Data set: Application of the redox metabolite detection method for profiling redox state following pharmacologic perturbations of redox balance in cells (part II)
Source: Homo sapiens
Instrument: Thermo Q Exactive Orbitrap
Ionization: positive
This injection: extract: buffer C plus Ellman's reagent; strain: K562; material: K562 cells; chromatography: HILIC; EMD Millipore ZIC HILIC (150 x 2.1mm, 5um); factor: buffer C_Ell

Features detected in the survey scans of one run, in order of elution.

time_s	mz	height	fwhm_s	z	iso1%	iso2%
1123	538.163	5.0e4	74	-	-	-
1125	143.107	5.4e4	201	-	-	-
1127	166.975	3.0e5	36	-	-	-
1127	919.736	2.3e5	6	-	-	-
1127	223.063	5.1e4	22	-	-	-
1129	128.914	2.6e5	9	-	-	-
1129	296.051	1.4e5	36	-	-	-
1129	130.142	9.7e4	284	-	-	-
1131	212.032	9.6e5	32	-	-	-
1131	316.187	5.6e5	39	-	-	-
1131	128.945	2.5e5	11	-	-	-
1131	128.937	2.0e5	11	-	-	-
1134	645.810	7.0e5	19	-	-	-
1134	128.914	4.0e5	21	-	-	-
1134	811.801	3.6e5	21	-	-	-
1134	444.873	3.1e5	15	-	-	-
1134	853.791	3.0e5	17	-	-	-
1134	908.746	2.7e5	17	-	-	-
1134	846.745	2.0e5	9	-	-	-
1134	959.756	1.7e5	11	-	-	-
1134	256.058	1.7e5	39	-	-	-
1134	234.822	1.0e5	21	-	-	-
1134	274.788	9.5e4	9	-	-	-
1134	540.347	9.3e4	13	-	-	-
1134	761.292	9.0e4	11	-	-	-
1134	77.641	6.7e4	13	-	-	-
1136	623.827	9.5e5	19	-	-	-
1136	833.783	6.0e5	17	-	-	-
1136	234.908	4.9e5	26	-	-	-
1136	667.792	4.7e5	23	-	-	-
1136	884.792	4.4e5	19	-	-	-
1136	234.929	4.2e5	13	-	-	-
1136	954.683	4.1e5	21	-	-	-
1136	610.863	4.0e5	19	-	-	-
1136	274.897	3.9e5	26	-	-	-
1136	274.923	3.7e5	19	-	-	-
1136	711.754	3.4e5	19	-	-	-
1136	897.755	3.3e5	21	-	-	-
1136	815.746	2.9e5	28	-	-	-
1136	517.864	2.8e5	17	-	-	-
1136	750.302	2.7e5	13	-	-	-
1136	340.860	2.6e5	21	-	-	-
1136	910.721	2.6e5	19	-	-	-
1136	464.856	2.5e5	19	-	-	-
1136	866.723	2.2e5	13	-	-	-
1136	739.312	2.0e5	9	2	118	-
1136	976.663	2.0e5	19	-	-	-
1136	572.803	1.7e5	17	-	-	-
1136	307.895	1.5e5	17	-	-	-
1136	655.329	1.4e5	15	-	-	-
1136	467.357	1.3e5	13	-	-	-
1136	70.753	1.2e5	15	-	-	-
1136	666.320	1.1e5	15	2	94	-
1136	77.642	9.9e4	11	-	-	-
1138	906.774	9.8e5	19	1	14	-
1138	561.827	9.2e5	15	-	-	-
1138	844.773	8.5e5	19	-	-	-
1138	550.837	8.4e5	19	-	-	-
1138	791.791	8.2e5	13	-	-	-
1138	212.935	8.1e5	23	-	-	-
1138	519.838	8.0e5	21	-	-	-
1138	634.819	8.0e5	17	-	-	-
1138	665.819	8.0e5	19	1	13	-
1138	601.846	7.9e5	17	-	-	-
1138	605.791	7.4e5	19	-	-	-
1138	539.846	7.4e5	23	-	-	-
1138	528.855	7.2e5	17	-	-	-
1138	696.819	7.0e5	19	-	-	-
1138	497.855	7.0e5	21	-	-	-
1138	612.836	6.9e5	19	-	-	-
1138	643.837	6.3e5	17	-	-	-
1138	398.884	6.2e5	23	-	-	-
1138	749.800	6.1e5	19	-	-	-
1138	780.801	6.1e5	19	-	-	-
1138	685.827	6.0e5	17	-	-	-
1138	800.810	6.0e5	19	-	-	-
1138	603.819	5.8e5	19	-	-	-
1138	413.872	5.8e5	21	-	-	-
1138	455.864	5.4e5	21	-	-	-
1138	360.877	5.1e5	19	-	-	-
1138	771.783	5.0e5	19	-	-	-
1138	729.792	5.0e5	21	-	-	-
1138	866.755	4.8e5	17	-	-	-
1138	625.785	4.8e5	21	-	-	-
1138	358.917	4.6e5	19	-	-	-
1138	813.774	4.6e5	19	-	-	-
1138	727.819	4.5e5	21	-	-	-
1138	875.774	4.5e5	11	-	-	-
1138	864.783	4.4e5	17	-	-	-
1138	932.701	4.0e5	17	-	-	-
1138	793.764	3.8e5	19	-	-	-
1138	674.836	3.8e5	19	-	-	-
1138	751.773	3.8e5	21	-	-	-
1138	824.765	3.7e5	21	-	-	-
1138	950.738	3.7e5	19	-	-	-
1138	855.765	3.6e5	21	-	-	-
1138	694.846	3.5e5	19	-	-	-
1138	886.764	3.4e5	17	-	-	-
1138	835.756	3.3e5	15	-	-	-
1138	968.773	3.2e5	17	-	-	-
1138	837.726	2.5e5	17	-	-	-
1138	773.754	2.3e5	13	-	-	-
1138	102.974	2.3e5	13	-	-	-
1138	784.744	2.3e5	11	-	-	-
1138	542.320	2.1e5	15	-	-	-
1138	447.347	2.0e5	13	-	-	-
1138	697.320	1.8e5	15	-	-	-
1138	425.365	1.8e5	9	-	-	-
1138	941.718	1.5e5	23	-	-	-
1138	73.196	1.2e5	15	-	-	-
1138	688.302	1.1e5	15	-	-	-
1138	89.417	1.1e5	11	-	-	-
1138	140.068	1.1e5	34	-	-	-
1138	317.191	9.9e4	21	-	-	-
1138	75.200	9.6e4	15	-	-	-
1138	80.085	8.0e4	15	-	-	-
1138	72.758	7.9e4	19	-	-	-
1138	80.084	6.6e4	11	-	-	-
1140	393.863	1.0e6	21	-	-	-
1140	707.810	8.9e5	19	-	-	-
1140	499.827	8.3e5	23	-	-	-
1140	928.756	8.2e5	21	-	-	-
1140	466.841	7.5e5	19	-	-	-
1140	413.859	7.2e5	19	-	-	-
1140	477.845	6.8e5	17	-	-	-
1140	718.801	6.4e5	19	-	-	-
1140	583.810	6.3e5	15	-	-	-
1140	687.800	5.8e5	19	-	-	-
1140	709.782	5.4e5	17	-	-	-
1140	656.800	5.3e5	21	-	-	-
1140	802.782	5.3e5	17	-	-	-
1140	740.783	5.2e5	17	-	-	-
1140	559.854	4.8e5	17	-	-	-
1140	274.925	3.9e5	11	-	-	-
1140	888.739	3.8e5	17	-	-	-
1140	590.855	3.5e5	17	-	-	-
1140	848.719	3.4e5	23	-	-	-
1140	917.765	3.2e5	19	-	-	-
1140	689.772	2.6e5	15	-	-	-
1140	562.328	2.4e5	11	-	-	-
1140	526.830	2.4e5	9	-	-	-
1140	939.746	2.2e5	19	-	-	-
1140	822.740	2.1e5	17	-	-	-
1140	582.338	1.9e5	19	-	-	-
1140	990.753	1.8e5	17	-	-	-
1140	758.818	1.8e5	19	-	-	-
1140	728.320	1.7e5	11	-	-	-
1140	772.284	1.4e5	6	-	-	-
1140	128.754	1.3e5	11	-	-	-
1142	769.809	4.3e5	21	-	-	-
1142	762.764	3.9e5	19	-	-	-
1142	870.701	3.4e5	19	-	-	-
1142	371.881	2.5e5	11	-	-	-
1142	84.964	2.2e5	11	-	-	-
1142	895.783	2.0e5	19	-	-	-
1142	157.083	1.8e5	28	-	-	-
1142	119.085	1.5e5	139	-	-	-
1142	465.885	1.4e5	26	-	-	-
1142	943.686	1.3e5	11	-	-	-
1142	359.895	1.1e5	11	-	-	-
1142	901.699	9.8e4	9	-	-	-
1142	253.931	8.9e4	13	-	-	-
1144	128.960	7.3e5	21	-	-	-
1144	700.766	1.9e5	23	-	-	-
1144	877.745	1.9e5	34	-	-	-
1144	509.347	1.6e5	17	-	-	-
1144	164.930	1.5e5	30	-	-	-
1144	510.850	1.4e5	17	-	-	-
1144	602.347	8.6e4	9	-	-	-
1146	729.244	3.1e5	19	-	-	-
1146	252.025	2.1e5	34	-	-	-
1146	374.857	1.2e5	15	-	-	-
1146	128.939	1.0e5	11	-	-	-
1146	582.271	1.0e5	26	-	-	-
1146	719.303	9.8e4	11	-	-	-
1146	378.878	9.3e4	22	-	-	-
1146	961.726	8.1e4	13	-	-	-
1148	753.745	7.7e4	15	-	-	-
1148	226.936	6.9e4	13	-	-	-
1151	286.928	1.1e5	24	-	-	-
1151	143.107	6.2e4	35	-	-	-
1153	484.895	1.2e5	26	-	-	-
1153	707.261	1.2e5	22	-	-	-
1153	730.247	7.8e4	15	-	-	-
1153	236.072	5.1e4	9	-	-	-
1153	176.091	5.0e4	17	-	-	-
1155	685.280	2.8e5	24	1	36	-
1155	180.964	1.4e5	28	-	-	-
1155	886.765	1.1e5	11	-	-	-
1155	888.738	8.1e4	9	-	-	-
1155	425.287	4.7e4	11	-	-	-
1159	343.144	4.6e5	35	-	-	-
1161	146.159	6.4e4	22	-	-	-
1164	710.075	6.9e4	9	-	-	-
1164	228.006	4.6e4	13	-	-	-
1166	356.855	4.9e5	11	-	-	-
1166	396.848	4.7e5	9	-	-	-
1166	462.820	3.3e5	9	-	-	-
1166	568.783	2.3e5	7	-	-	-
1166	502.812	2.1e5	9	-	-	-
1166	343.645	1.7e5	30	-	-	-
1166	440.838	1.3e5	9	-	-	-
1166	418.856	9.7e4	9	-	-	-
1166	652.764	8.2e4	9	-	-	-
1166	340.267	6.9e4	20	-	-	-
1166	166.107	5.0e4	26	-	-	-
1168	290.883	8.1e5	11	-	-	-
1168	184.920	4.7e5	9	-	-	-
1168	372.829	3.4e5	9	-	-	-
1168	412.821	3.3e5	9	-	-	-
1168	334.873	1.7e5	11	-	-	-
1168	84.911	8.2e4	20	-	-	-
1168	284.196	6.6e4	22	-	-	-
1168	252.889	6.4e4	9	-	-	-
1170	266.865	8.1e5	9	-	-	-
1170	306.857	5.7e5	9	-	-	-
1170	388.803	3.1e5	9	-	-	-
1170	123.040	6.0e4	26	-	-	-
1172	282.839	9.6e5	13	-	-	-
1172	200.894	5.4e5	13	-	-	-
1172	322.831	4.5e5	9	-	-	-
1172	404.777	2.2e5	9	-	-	-
1172	542.689	1.4e5	9	-	-	-
1172	366.821	1.2e5	9	-	-	-
1172	202.892	5.8e4	13	-	-	-
1172	226.180	5.5e4	39	-	-	-
1172	344.839	5.5e4	9	-	-	-
1172	648.655	5.2e4	13	-	-	-
1172	139.123	4.7e4	26	-	-	-
1175	78.956	4.9e5	24	-	-	-
1175	338.805	3.9e5	13	-	-	-
1175	420.751	2.4e5	13	-	-	-
1175	382.795	1.7e5	13	-	-	-
1175	284.837	1.7e5	13	-	-	-
1175	558.662	1.3e5	9	-	-	-
1175	340.803	1.2e5	11	-	-	-
1175	476.718	1.2e5	9	-	-	-
1175	482.751	1.0e5	11	-	-	-
1175	520.708	8.8e4	9	-	-	-
1175	582.707	8.8e4	9	-	-	-
1175	422.749	7.6e4	13	-	-	-
1175	644.707	6.6e4	11	-	-	-
1175	384.793	5.4e4	9	-	-	-
1175	522.706	5.2e4	9	-	-	-
1177	720.618	8.4e4	9	-	-	-
1177	682.661	7.5e4	9	-	-	-
1177	782.618	7.0e4	9	-	-	-
1177	620.662	6.7e4	9	-	-	-
1177	658.617	4.8e4	9	-	-	-
1179	354.779	6.5e5	28	-	-	-
1179	260.857	2.2e5	22	-	-	-
1179	218.865	2.2e5	24	-	-	-
1179	660.681	1.3e5	35	-	-	-
1179	798.592	1.2e5	31	-	-	-
1179	562.723	1.1e5	20	-	-	-
1179	760.636	9.2e4	28	-	-	-
1179	500.723	9.0e4	35	-	-	-
1179	600.679	6.9e4	33	-	-	-
1179	160.894	5.6e4	13	-	-	-
1179	302.809	5.4e4	24	-	-	-
1181	398.769	3.9e5	26	-	-	-
1181	436.725	3.1e5	35	-	-	-
1181	356.777	2.5e5	26	-	-	-
1181	498.725	2.0e5	37	-	-	-
1181	460.769	1.9e5	24	-	-	-
1181	176.882	1.8e5	9	-	-	-
1181	360.813	1.8e5	22	-	-	-
1181	598.681	1.4e5	35	-	-	-
1181	400.767	1.4e5	37	-	-	-
1181	438.723	1.3e5	28	-	-	-
1181	492.691	1.2e5	37	-	-	-
1181	800.591	8.4e4	33	-	-	-
1181	262.855	6.5e4	17	-	-	-
1181	362.811	5.9e4	22	-	-	-
1183	560.725	1.8e5	35	-	-	-
1183	536.682	1.5e5	37	-	-	-
1183	622.725	1.3e5	37	-	-	-
1183	698.636	1.1e5	33	-	-	-
1183	538.680	9.0e4	33	-	-	-
1183	636.637	9.0e4	35	-	-	-
1183	140.917	8.5e4	17	-	-	-
1183	440.785	7.4e4	17	-	-	-
1183	418.739	7.1e4	20	-	-	-
1183	898.549	5.9e4	28	-	-	-
1183	178.867	5.5e4	15	-	-	-
1183	176.812	5.4e4	20	-	-	-
1183	522.770	4.8e4	15	-	-	-
1185	372.751	5.2e5	22	-	-	-
1185	676.654	3.9e5	20	1	14	61
1185	614.654	3.1e5	22	1	25	63
1185	338.831	3.1e5	20	-	-	-
1185	318.783	2.2e5	17	-	-	-
1185	277.094	1.7e5	44	-	-	-
1185	251.054	1.6e5	37	-	-	-
1185	574.637	1.5e5	33	-	-	-
1185	754.564	1.5e5	17	-	-	-
1185	510.663	1.0e5	20	-	-	-
1185	836.548	9.5e4	20	-	-	-
1185	916.522	8.0e4	22	-	-	-
1185	700.635	8.0e4	31	-	-	-
1185	688.644	7.8e4	11	-	-	-
1185	876.568	7.5e4	20	-	-	-
1185	638.636	7.4e4	33	-	-	-
1185	690.565	7.3e4	20	-	-	-
1185	674.591	7.2e4	28	-	-	-
1185	762.635	7.0e4	33	-	-	-
1185	380.783	7.0e4	15	-	-	-
1185	94.933	6.4e4	13	-	-	-
1185	792.520	6.2e4	20	-	-	-
1185	624.723	6.1e4	35	-	-	-
1185	540.742	6.1e4	17	-	-	-
1185	878.566	6.0e4	22	-	-	-
1185	587.689	6.0e4	9	-	-	-
1185	665.631	5.6e4	9	-	-	-
1185	595.677	5.6e4	17	-	-	-
1185	780.610	5.6e4	22	-	-	-
1185	583.654	5.3e4	9	-	-	-
1185	518.697	5.1e4	28	-	-	-
1185	596.676	5.0e4	20	-	-	-
1185	799.591	4.9e4	15	-	-	-
1185	642.695	4.8e4	13	-	-	-
1188	414.743	9.5e5	22	-	-	-
1188	234.839	7.1e5	20	-	-	-
1188	476.743	5.9e5	17	-	-	-
1188	180.871	5.2e5	20	-	-	-
1188	576.699	4.8e5	22	1	9	53
1188	452.699	4.8e5	22	-	-	-
1188	514.699	4.7e5	20	1	16	53
1188	416.741	4.3e5	22	-	-	-
1188	638.699	4.0e5	17	-	-	-
1188	138.919	3.7e5	26	-	-	-
1188	176.867	2.9e5	15	-	-	-
1188	552.656	2.8e5	20	1	29	66
1188	478.741	2.7e5	20	-	-	-
1188	176.869	2.6e5	15	-	-	-
1188	454.697	2.3e5	20	-	-	-
1188	776.611	2.0e5	20	1	29	65
1188	714.610	2.0e5	22	1	40	74
1188	640.697	2.0e5	20	-	-	-
1188	590.610	1.9e5	22	-	-	-
1188	814.567	1.8e5	22	-	-	-
1188	438.787	1.8e5	17	-	-	-
1188	652.611	1.7e5	22	-	-	-
1188	508.665	1.7e5	20	-	-	-
1188	816.565	1.4e5	22	-	-	-
1188	592.609	1.3e5	20	-	-	-
1188	752.566	1.3e5	24	-	-	-
1188	654.609	1.2e5	24	-	-	-
1188	534.677	1.1e5	20	1	48	-
1188	852.522	1.0e5	24	-	-	-
1188	736.593	9.7e4	33	-	-	-
1188	494.689	9.1e4	33	-	-	-
1188	340.829	9.0e4	17	-	-	-
1188	914.524	8.9e4	22	-	-	-
1188	374.749	8.7e4	22	-	-	-
1188	576.635	8.7e4	33	-	-	-
1188	680.653	8.7e4	20	-	-	-
1188	854.521	8.6e4	22	-	-	-
1188	254.864	8.5e4	44	-	-	-
1188	662.680	8.1e4	31	-	-	-
1188	212.851	7.8e4	24	-	-	-
1188	696.631	7.7e4	17	1	53	-
1188	646.654	6.9e4	17	1	62	-
1188	462.768	6.6e4	35	-	-	-
1188	245.978	6.6e4	31	-	-	-
1188	774.547	6.5e4	26	-	-	-
1188	718.610	6.5e4	24	-	-	-
1188	738.591	6.4e4	33	-	-	-
1188	236.837	6.4e4	17	-	-	-
1188	533.677	6.4e4	24	-	-	-
1188	176.937	6.3e4	15	-	-	-
1188	336.810	6.2e4	41	-	-	-
1188	198.898	6.1e4	20	-	-	-
1188	765.587	6.1e4	20	-	-	-
1188	645.654	5.9e4	20	-	-	-
1188	738.653	5.9e4	20	-	-	-
1188	687.645	5.8e4	15	-	-	-
1188	178.865	5.8e4	15	-	-	-
1188	684.608	5.5e4	17	-	-	-
1188	176.862	5.5e4	13	-	-	-
1188	618.652	5.3e4	24	-	-	-
1188	657.644	5.3e4	24	-	-	-
1188	94.926	5.2e4	15	-	-	-
1188	890.477	5.1e4	15	-	-	-
1188	480.740	5.0e4	15	-	-	-
1188	637.667	5.0e4	9	-	-	-
1188	757.599	4.9e4	22	-	-	-
1190	332.161	5.3e5	37	1	23	8
1190	243.980	4.3e5	31	-	-	-
1190	198.923	2.0e5	31	-	-	-
1190	252.048	1.6e5	39	-	-	-
1190	232.040	1.2e5	41	-	-	-
1190	194.877	9.9e4	48	-	-	-
1190	538.744	9.4e4	24	-	-	-
1190	172.919	9.1e4	48	-	-	-
1190	250.843	8.6e4	46	-	-	-
1190	707.622	7.2e4	26	-	-	-
1190	818.565	6.9e4	24	-	-	-
1190	580.698	6.5e4	24	-	-	-
1190	790.521	6.0e4	24	-	-	-
